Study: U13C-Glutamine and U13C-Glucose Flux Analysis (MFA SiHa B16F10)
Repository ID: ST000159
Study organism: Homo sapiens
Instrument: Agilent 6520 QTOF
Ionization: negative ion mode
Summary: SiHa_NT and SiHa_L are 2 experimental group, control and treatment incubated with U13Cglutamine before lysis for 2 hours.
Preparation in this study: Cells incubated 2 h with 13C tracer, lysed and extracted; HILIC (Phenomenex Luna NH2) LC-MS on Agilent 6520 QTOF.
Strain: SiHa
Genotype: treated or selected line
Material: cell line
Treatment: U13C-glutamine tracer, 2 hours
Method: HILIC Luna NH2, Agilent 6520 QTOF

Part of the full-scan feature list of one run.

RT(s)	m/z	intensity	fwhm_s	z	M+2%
1317	561.832	1.8e3	10	-	-
1318	176.933	2.2e3	9	-	-
1318	421.867	1.1e3	12	-	-
1318	312.837	1.0e3	19	-	-
1318	718.758	9.7e2	59	-	-
1319	543.848	2.4e3	80	-	-
1319	624.821	2.2e3	176	-	-
1319	741.760	1.3e3	387	-	-
1320	516.831	1.8e3	12	-	-
1320	150.938	1.5e3	8	-	-
1320	195.904	1.1e3	5	-	-
1320	551.700	1.1e3	5	-	-
1321	625.815	1.1e3	93	-	-
1322	314.884	2.1e3	38	-	-
1322	785.765	1.4e3	132	-	-
1322	820.736	1.2e3	137	1	-
1322	296.881	1.0e3	8	-	-
1322	556.808	1.0e3	28	-	-
1322	432.263	9.7e2	23	-	-
1323	459.830	1.9e3	151	-	-
1324	597.824	2.3e3	269	-	-
1324	198.954	2.0e3	130	-	-
1324	275.107	1.3e3	28	-	-
1324	665.791	1.2e3	92	-	-
1324	475.306	1.0e3	20	-	-
1324	444.952	9.9e2	22	-	-
1325	550.767	1.4e3	97	-	-
1325	134.974	1.0e3	52	-	-
1325	176.977	1.0e3	10	-	-
1325	614.785	9.8e2	76	-	-
1325	686.787	9.6e2	73	-	-
1326	330.848	2.0e3	43	-	-
1326	551.818	1.6e3	24	-	-
1326	680.796	1.2e3	77	-	-
1327	543.849	2.9e3	22	-	-
1327	314.889	1.6e3	6	-	-
1327	350.859	1.1e3	27	-	-
1327	504.832	9.7e2	29	-	-
1328	551.194	3.0e3	24	-	-
1328	264.007	1.6e3	98	-	-
1328	265.005	1.1e3	23	-	-
1328	261.127	9.7e2	4	-	-
1329	177.038	1.3e3	37	-	-
1329	373.864	1.1e3	70	-	-
1330	362.896	2.2e3	113	-	-
1330	1103.391	1.8e3	25	1	-
1330	516.829	1.7e3	5	-	-
1330	839.745	1.5e3	300	1	-
1330	272.934	1.2e3	7	-	-
1330	630.796	1.2e3	56	1	-
1330	881.749	1.2e3	30	-	-
1331	350.915	1.3e3	8	-	-
1331	546.840	1.2e3	149	-	-
1332	762.766	2.1e3	178	-	-
1332	551.697	1.9e3	21	-	-
1332	275.105	1.3e3	8	-	-
1332	620.819	1.3e3	46	-	-
1332	235.921	1.2e3	20	-	-
1332	408.832	1.2e3	7	-	-
1332	150.939	1.1e3	17	-	-
1332	421.868	9.9e2	8	-	-
1332	372.961	9.8e2	19	-	-
1333	561.821	2.1e3	10	-	-
1333	702.799	2.0e3	162	-	-
1333	576.822	1.5e3	145	-	-
1333	361.900	1.2e3	14	-	-
1333	941.721	1.1e3	350	-	-
1334	742.758	2.0e3	292	-	-
1334	285.048	2.0e3	160	-	-
1334	212.911	1.4e3	28	-	-
1335	382.904	1.7e3	65	-	-
1335	330.901	1.4e3	10	-	-
1335	452.824	1.3e3	16	-	-
1336	314.884	1.9e3	9	-	-
1336	193.056	1.4e3	80	-	-
1336	332.880	1.4e3	10	-	-
1336	330.996	1.3e3	80	-	-
1336	157.946	1.2e3	27	-	-
1337	743.760	1.2e3	150	-	-
1338	422.862	2.0e3	188	-	-
1338	907.745	9.9e2	62	-	-
1338	356.851	9.8e2	79	-	-
1339	176.931	2.0e3	19	-	-
1339	491.803	1.4e3	103	-	-
1340	559.809	2.2e3	197	-	-
1340	605.813	1.7e3	238	-	-
1340	382.906	1.6e3	7	-	-
1340	285.095	1.4e3	33	-	-
1340	273.886	9.9e2	28	-	-
1341	908.747	1.1e3	67	-	-
1341	216.913	1.0e3	15	-	-
1341	641.780	1.0e3	31	-	-
1342	374.857	2.0e3	15	-	-
1343	613.787	1.3e3	108	-	-
1343	942.726	1.1e3	14	-	-
1344	561.830	2.1e3	17	-	-
1344	551.805	1.2e3	8	-	-
1344	744.763	1.1e3	59	-	-
1345	516.838	2.0e3	11	-	-
1345	648.813	1.5e3	51	-	-
